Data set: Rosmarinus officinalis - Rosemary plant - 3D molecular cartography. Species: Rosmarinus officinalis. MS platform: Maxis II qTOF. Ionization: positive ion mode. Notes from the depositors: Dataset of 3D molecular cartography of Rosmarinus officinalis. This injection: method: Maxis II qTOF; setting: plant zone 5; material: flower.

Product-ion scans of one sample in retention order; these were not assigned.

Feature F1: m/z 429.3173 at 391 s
429.318 [100]  261.133 [26]  373.208 [13]  405.389 [5]

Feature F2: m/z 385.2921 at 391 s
385.289 [100]  259.081 [16]  327.231 [15]  320.182 [11]

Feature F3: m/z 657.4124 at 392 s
341.215 [100]  339.194 [55]  154.133 [22]  285.107 [15]  339.935 [8]  357.001 [5]

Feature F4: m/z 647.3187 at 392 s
647.314 [100]  315.127 [44]  308.173 [22]  355.181 [15]  310.183 [14]  355.245 [12]
373.208 [12]  354.204 [9]  288.072 [8]

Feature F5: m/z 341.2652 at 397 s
341.265 [100]  147.119 [16]  267.145 [12]

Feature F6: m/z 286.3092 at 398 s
286.308 [100]  269.232 [17]  71.085 [16]  85.101 [13]  191.112 [13]  176.116 [12]
201.190 [11]  100.122 [6]

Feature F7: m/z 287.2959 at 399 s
245.156 [100]  205.117 [82]  191.105 [70]  167.185 [67]  79.112 [63]  125.137 [53]
229.125 [51]  203.100 [45]  175.073 [41]  217.123 [34]

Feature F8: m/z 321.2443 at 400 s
321.243 [100]  178.681 [4]

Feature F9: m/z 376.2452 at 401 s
376.240 [100]  264.129 [11]  316.239 [11]  235.769 [4]

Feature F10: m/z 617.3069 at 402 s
285.107 [100]  617.306 [70]  355.185 [49]  309.183 [15]  310.186 [14]  354.170 [12]
286.118 [11]  318.106 [11]  215.071 [10]  256.228 [6]

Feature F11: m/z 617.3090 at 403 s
617.313 [100]  285.100 [49]  355.190 [46]  355.181 [37]  354.193 [16]  215.072 [12]
310.194 [10]  286.112 [8]  308.163 [8]  510.301 [6]

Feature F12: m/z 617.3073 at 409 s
617.314 [100]  285.112 [54]  355.195 [48]  303.120 [11]  247.202 [10]  472.061 [9]
310.187 [7]  310.215 [5]  614.128 [4]
